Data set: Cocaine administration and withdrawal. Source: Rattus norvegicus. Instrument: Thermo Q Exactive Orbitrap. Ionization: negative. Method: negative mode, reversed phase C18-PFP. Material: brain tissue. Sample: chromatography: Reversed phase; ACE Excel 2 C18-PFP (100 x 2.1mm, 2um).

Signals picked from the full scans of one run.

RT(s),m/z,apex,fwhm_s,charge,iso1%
33,233.0,7.2e4,2,1,10
35,259.1,2.3e5,3,1,8
35,133.0,1.9e5,3,1,4
35,97.0,7.0e5,2,-,-
35,171.0,4.5e5,2,1,4
35,292.9,3.5e5,2,-,-
35,269.0,3.5e5,2,-,-
35,366.8,2.5e5,2,-,-
35,117.0,2.3e5,2,1,5
35,357.0,2.0e5,2,1,10
35,147.1,1.5e5,3,-,-
35,390.7,1.2e5,2,-,-
35,454.7,1.2e5,2,-,-
35,87.0,9.6e4,3,-,-
35,431.0,8.0e4,3,-,-
35,115.0,7.3e4,3,-,-
35,343.0,6.9e4,2,-,-
35,472.0,5.8e4,2,-,-
35,464.6,5.3e4,2,-,-
35,440.9,5.2e4,4,-,-
35,528.7,4.3e4,2,-,-
35,177.0,4.1e4,2,-,-
36,144.9,6.8e5,2,-,-
36,300.0,3.4e5,2,1,9
36,101.0,2.5e5,2,-,-
36,397.9,2.1e5,2,1,29
36,495.7,1.0e5,2,1,25
36,174.0,9.6e4,2,-,-
36,242.9,6.8e4,2,-,-
36,531.6,6.2e4,1,-,-
36,131.0,5.2e4,2,-,-
36,237.9,2.0e5,2,-,-
36,188.1,9.6e4,2,1,16
36,518.9,8.5e4,3,1,34
36,335.9,7.3e4,2,-,-
36,378.0,6.1e4,2,-,-
36,714.8,4.7e4,4,-,-
36,475.9,4.4e4,2,-,-
36,616.7,4.0e4,2,1,59
36,140.0,5.4e5,2,1,3
36,280.1,1.1e5,2,-,-
36,561.9,1.1e5,2,1,24
36,421.0,8.5e4,2,-,-
36,157.0,7.5e4,2,-,-
36,659.8,4.4e4,3,1,48
36,983.8,4.0e4,1,1,51
36,843.9,3.9e4,2,-,-
37,333.1,1.7e6,2,1,11
37,146.0,1.2e6,2,-,-
37,244.0,6.9e5,2,-,-
37,258.0,2.4e5,2,-,-
37,469.9,2.2e5,2,1,15
37,463.9,1.7e5,1,1,19
37,323.1,1.5e5,2,-,-
37,329.0,1.2e5,2,-,-
37,565.1,1.2e5,2,1,19
37,426.9,1.1e5,2,1,12
37,281.0,9.8e4,2,-,-
37,287.0,8.4e4,2,-,-
37,604.9,8.1e4,2,-,-
37,102.1,7.8e4,2,-,-
37,793.8,7.2e4,1,-,-
37,744.9,6.9e4,2,1,45
37,128.1,5.7e4,2,-,-
37,656.7,5.2e4,2,-,-
37,788.0,5.1e4,1,1,60
37,132.1,5.1e4,2,-,-
37,282.1,4.4e4,2,-,-
37,610.8,4.4e4,1,-,-
37,702.8,4.3e4,3,-,-
37,604.1,4.3e4,2,-,-
37,928.9,4.3e4,2,-,-
37,567.6,4.2e4,2,-,-
37,886.0,4.1e4,2,1,64
37,646.9,4.1e4,1,-,-
37,218.0,2.5e5,2,-,-
37,358.9,9.8e4,2,-,-
37,220.1,8.6e4,2,-,-
37,652.9,7.3e4,2,1,23
37,506.0,6.2e4,2,-,-
37,548.0,5.8e4,2,-,-
37,364.9,5.3e4,2,-,-
37,515.9,4.3e4,2,-,-
37,835.9,4.2e4,2,-,-
37,154.0,4.2e4,2,-,-
37,658.9,4.0e4,2,1,67
37,195.0,9.4e5,2,1,10
37,165.1,2.7e5,2,-,-
37,135.0,1.6e5,2,-,-
37,360.9,5.3e4,3,-,-
38,606.1,2.6e5,2,1,22
38,302.4,7.7e4,4,-,-
38,307.1,4.3e4,5,-,-
38,208.0,6.1e4,2,-,-
38,628.0,5.5e4,2,-,-
38,271.0,4.6e4,2,-,-
39,214.1,7.6e5,2,1,10
39,124.0,5.7e5,3,1,7
39,244.9,2.1e5,2,1,11
39,104.0,1.3e5,2,-,-
39,131.1,8.1e4,3,-,-
39,236.1,6.8e4,2,-,-
39,224.0,6.1e4,2,-,-
39,229.0,5.8e4,2,-,-
39,472.9,5.0e4,2,-,-
39,292.1,4.8e4,2,-,-
39,314.0,4.4e4,2,-,-
39,445.2,4.4e4,2,-,-
39,291.2,4.2e4,3,-,-
39,451.9,4.0e4,2,-,-
39,929.7,4.0e4,2,-,-
39,145.0,6.5e5,2,-,-
39,88.0,8.6e4,2,-,-
39,304.0,7.3e4,3,-,-
39,183.0,5.8e4,2,-,-
39,388.9,5.2e4,3,-,-
39,283.0,4.3e4,2,-,-
39,473.8,4.2e4,2,-,-
39,284.1,4.1e4,2,-,-
39,118.0,2.8e5,2,-,-
39,332.2,1.9e5,3,-,-
39,161.0,1.7e5,7,-,-
39,298.1,1.4e5,2,1,25
39,305.1,1.0e5,3,1,28
39,318.0,9.0e4,3,1,26
39,400.9,8.2e4,3,1,36
39,311.1,5.4e4,3,-,-
39,269.0,4.7e4,3,-,-
40,179.0,2.0e6,2,1,7
40,185.1,3.0e5,3,-,-
40,325.1,2.4e5,3,1,22
40,286.0,8.2e4,3,-,-
40,393.8,8.2e4,3,-,-
40,260.9,6.9e4,3,1,19
40,93.1,5.9e4,2,-,-
40,268.0,5.4e4,3,-,-
40,263.0,5.3e4,3,-,-
40,232.1,4.9e4,2,-,-
40,436.0,4.7e4,3,1,41
40,252.1,4.5e4,3,-,-
40,123.0,4.3e4,2,-,-
40,398.1,4.1e4,3,-,-
40,186.0,7.6e5,3,1,10
40,366.0,4.2e5,2,1,21
40,359.0,3.6e5,2,1,16
40,89.0,3.4e5,2,1,13
40,119.0,1.9e5,3,1,12
40,365.2,1.5e5,2,-,-
40,101.0,1.3e5,3,-,-
40,113.1,1.2e5,3,-,-
40,184.2,1.1e5,3,-,-
40,404.0,1.0e5,3,1,32
40,372.3,9.4e4,2,-,-
40,358.3,9.3e4,2,-,-
40,397.0,7.8e4,3,-,-
40,381.0,7.5e4,2,1,38
40,278.9,7.4e4,3,-,-
40,388.0,6.7e4,2,-,-
40,117.0,6.5e4,4,-,-
40,143.1,5.9e4,3,-,-
40,149.0,5.6e4,2,-,-
40,225.1,5.4e4,3,-,-
40,403.0,5.3e4,2,-,-
40,105.1,4.7e4,3,-,-
40,374.1,4.6e4,4,-,-
40,270.0,3.8e4,3,-,-
41,344.0,2.1e5,2,1,18
41,164.0,1.8e5,2,-,-
41,87.0,1.7e5,2,-,-
41,351.1,1.3e5,2,-,-
41,395.0,3.9e4,4,-,-
41,128.0,3.1e5,2,1,8
41,308.1,1.7e5,2,-,-
41,315.1,1.3e5,2,1,11
41,347.0,9.5e4,2,-,-
41,353.2,8.8e4,2,-,-
41,266.9,8.7e4,4,-,-
41,376.1,8.7e4,2,-,-
41,354.0,6.2e4,2,1,26
41,384.9,4.9e4,1,-,-
41,363.1,4.5e4,2,-,-
41,390.9,4.1e4,4,-,-
41,368.9,4.0e4,3,-,-
42,373.0,2.2e5,4,-,-
42,251.0,5.1e4,2,-,-
42,562.9,4.5e4,2,-,-
42,736.7,4.4e4,1,-,-
42,714.3,4.1e4,2,-,-
42,167.0,5.2e6,2,1,7
42,357.1,2.1e5,2,-,-
42,173.1,1.8e5,5,-,-
42,540.6,1.2e5,2,-,-
42,708.4,8.6e4,2,-,-
42,714.8,6.6e4,3,-,-
42,524.7,5.9e4,2,-,-
42,888.9,5.5e4,2,1,31
42,692.4,5.1e4,2,-,-
42,379.0,4.6e4,2,-,-
42,335.0,1.8e6,2,1,15
42,670.4,1.0e5,2,-,-
42,502.3,7.0e4,4,-,-
42,321.9,4.7e4,2,-,-
43,91.0,2.1e6,2,1,4
43,135.0,3.1e5,2,1,6
43,509.0,4.7e5,2,1,21
43,154.0,4.1e5,3,1,13
43,683.0,2.3e5,2,1,27
43,183.0,6.6e4,2,-,-
43,280.9,3.9e4,3,-,-
44,341.0,5.1e5,3,1,14
44,496.1,1.8e5,3,1,25
44,515.1,1.3e5,3,1,18
44,221.1,4.6e4,3,-,-
44,114.0,4.4e5,2,1,6
44,386.9,4.8e4,4,-,-
44,845.0,6.9e4,3,1,29
45,158.1,5.4e4,2,-,-
45,658.1,4.5e4,4,1,42
45,316.2,4.5e4,4,1,16
46,225.1,4.4e4,3,1,16
47,408.0,5.1e4,2,1,17
47,253.1,8.8e5,3,1,10
47,507.0,7.4e4,2,1,20
48,427.1,7.2e4,2,1,22
48,503.0,1.9e6,2,1,19
48,677.1,2.2e5,2,1,28
48,549.0,7.1e4,2,1,18
48,383.2,4.5e4,2,-,-
49,389.1,1.2e5,2,1,17
50,266.1,7.6e4,2,1,12
51,116.0,4.4e5,2,1,6
51,222.1,9.8e4,2,1,9
51,179.0,1.6e5,2,1,8
52,665.0,7.0e5,2,1,26
52,304.0,1.3e5,2,1,15
52,817.0,5.2e4,2,1,40
52,235.0,4.9e4,2,-,-
53,151.0,1.3e5,2,1,6
53,382.1,4.1e4,2,-,-
54,415.2,1.7e5,3,1,16
56,196.0,6.6e5,2,1,10
56,862.1,2.1e5,2,1,32
56,393.1,1.4e5,2,1,22
57,283.1,1.1e5,2,1,13
57,201.2,4.5e4,4,1,15
60,181.0,1.7e5,2,1,7
60,192.0,2.4e5,3,1,12
60,148.1,8.4e4,5,-,-
62,827.1,1.1e6,5,1,30
62,349.2,4.4e4,2,1,21
62,151.0,5.4e5,2,1,9
62,979.0,1.4e5,2,1,37
62,357.1,6.1e4,4,1,17
62,405.1,4.8e4,2,1,22
65,122.0,5.6e4,2,1,8
71,989.1,1.3e6,3,1,38
71,494.2,4.7e4,2,1,17
72,135.0,8.4e4,2,1,7
72,180.0,4.5e5,3,1,10
72,168.1,5.6e4,2,1,13
72,361.0,4.9e4,2,1,26
72,358.1,4.4e4,2,1,35
74,446.9,1.2e5,3,1,20
75,223.0,6.0e5,3,1,10
75,206.0,7.7e4,3,1,12
76,242.1,6.6e4,2,-,-
78,575.2,5.1e4,3,1,18
80,236.1,8.5e4,2,1,10
80,130.0,2.6e5,2,1,7
80,385.2,5.6e4,2,1,19
81,819.0,1.9e5,4,-,-
81,737.3,9.3e4,2,1,26
81,818.3,3.5e5,2,-,-
81,278.0,2.7e5,2,1,13
81,557.1,1.6e5,2,1,25
82,899.4,4.0e5,2,1,30
82,318.0,1.5e5,2,1,12
82,900.9,4.0e4,4,1,7
83,980.5,3.2e5,2,1,21
83,521.9,1.2e5,2,1,23
83,243.0,1.2e6,2,1,10
83,133.0,7.7e5,2,1,8
83,486.9,5.3e5,2,1,19
83,111.0,3.9e5,2,-,-
83,377.0,6.3e4,2,1,16
84,130.0,4.1e5,2,1,7
84,393.1,8.7e4,2,1,17
84,220.1,6.0e4,2,1,10
85,462.0,7.7e4,2,1,28
85,218.1,1.7e6,2,1,10
85,437.0,4.5e5,2,1,20
86,380.2,4.1e4,1,-,-
86,257.1,6.3e4,2,1,14
86,232.0,5.2e4,2,1,14
87,204.0,4.6e4,2,1,17
87,501.2,4.3e4,1,1,27
87,384.2,7.3e4,2,1,21
88,247.1,1.3e5,2,1,12
88,243.1,3.8e4,2,1,24
89,443.2,2.3e5,2,1,21
90,314.2,8.3e4,2,1,13
90,216.0,4.4e4,2,1,13
91,405.1,2.7e5,2,1,16
92,673.1,1.6e5,2,1,26
92,267.1,3.5e6,2,1,12
92,535.0,5.9e5,2,1,21
92,275.1,3.0e5,2,1,11
92,542.9,5.4e4,2,1,26
93,802.9,2.6e5,3,1,51
93,208.1,9.3e4,2,1,16
93,135.0,6.4e4,2,1,11
93,802.2,5.2e4,4,-,-
93,697.1,1.2e5,3,1,35
93,859.0,4.1e4,2,1,38
94,429.1,2.1e5,2,1,18
94,380.2,2.1e5,2,1,16
94,761.0,5.2e4,1,1,29
95,847.9,7.3e4,2,1,53
95,282.1,9.1e5,2,1,14
95,565.0,9.3e4,2,1,26
95,412.2,8.7e4,2,1,28
95,203.0,7.5e4,2,1,14
97,251.1,5.6e4,2,1,15
99,157.0,5.3e4,2,1,11
99,274.1,4.0e4,2,1,16
99,210.1,4.0e4,2,1,16
99,437.2,6.2e4,2,1,22
100,933.3,1.1e5,2,1,37
100,250.1,6.9e4,2,-,-
101,400.2,5.3e4,2,1,24
102,369.1,1.3e5,2,1,21
102,238.0,2.3e5,2,1,16
102,476.9,4.8e4,2,1,25
103,499.1,5.5e4,2,1,31
103,400.1,4.3e4,2,1,23
103,410.2,4.0e4,2,1,23
104,362.2,7.3e4,2,1,20
105,267.1,1.5e5,2,1,14
105,416.2,9.0e4,2,1,19
105,279.1,5.9e4,2,1,21
106,426.1,5.0e4,2,1,19
106,313.1,4.5e4,2,-,-
107,369.2,2.2e5,2,1,20
107,585.0,6.4e5,2,1,22
107,292.1,5.5e5,2,1,14
107,207.1,1.5e5,2,1,13
107,202.1,4.2e4,2,1,14
108,395.2,5.5e4,2,1,14
109,233.0,6.4e5,2,1,8
109,243.1,5.1e4,2,1,13
110,296.1,6.9e4,2,1,18
110,364.2,4.8e4,2,1,20
112,411.2,5.1e4,2,1,20
113,499.2,6.8e5,2,1,23
113,453.3,8.8e4,2,1,26
114,172.1,9.2e5,2,1,10
114,171.3,1.1e5,2,-,-
114,218.1,4.1e4,2,1,19
114,245.1,4.0e4,2,1,17
114,311.1,4.4e4,2,1,20
115,164.1,5.0e5,2,1,10
115,369.2,5.4e4,2,1,27
116,368.2,5.4e4,2,-,-
116,274.1,4.6e5,2,1,13
117,217.0,1.3e5,2,1,11
118,222.0,6.2e5,2,1,12
118,445.0,1.4e5,2,1,20
118,178.1,1.2e5,2,1,11
118,489.0,4.4e4,2,1,30
120,680.3,6.4e4,4,1,36
120,345.1,1.2e5,2,1,15
121,313.1,9.0e4,2,1,17
122,175.0,4.0e4,2,-,-
122,235.1,1.6e5,2,1,14
122,173.0,1.3e5,2,-,-
123,258.1,2.3e5,2,1,13
123,777.1,6.8e4,4,1,59
123,754.1,6.6e4,2,1,42
123,518.3,4.7e5,2,1,26
124,680.3,4.9e4,2,1,40
124,261.1,4.3e4,2,1,14
126,188.0,4.2e5,2,1,10
126,326.1,1.4e5,2,1,18
126,363.1,8.2e4,2,1,17
126,515.0,6.8e4,2,1,31
126,144.1,6.7e4,2,1,11
127,518.2,1.4e5,2,1,29
127,683.0,4.6e4,1,1,42
128,874.9,1.5e5,2,1,36
128,356.1,3.1e6,2,1,18
128,712.9,1.7e6,2,1,33
128,712.3,3.3e5,2,-,-
129,208.1,2.8e6,2,1,12
129,564.8,7.8e5,2,1,26
129,194.1,7.0e4,2,1,11
129,417.2,3.7e5,2,1,26
129,207.2,2.8e5,2,-,-
129,722.0,2.6e5,2,1,37
129,564.0,1.6e5,2,-,-
129,416.3,1.3e5,2,-,-
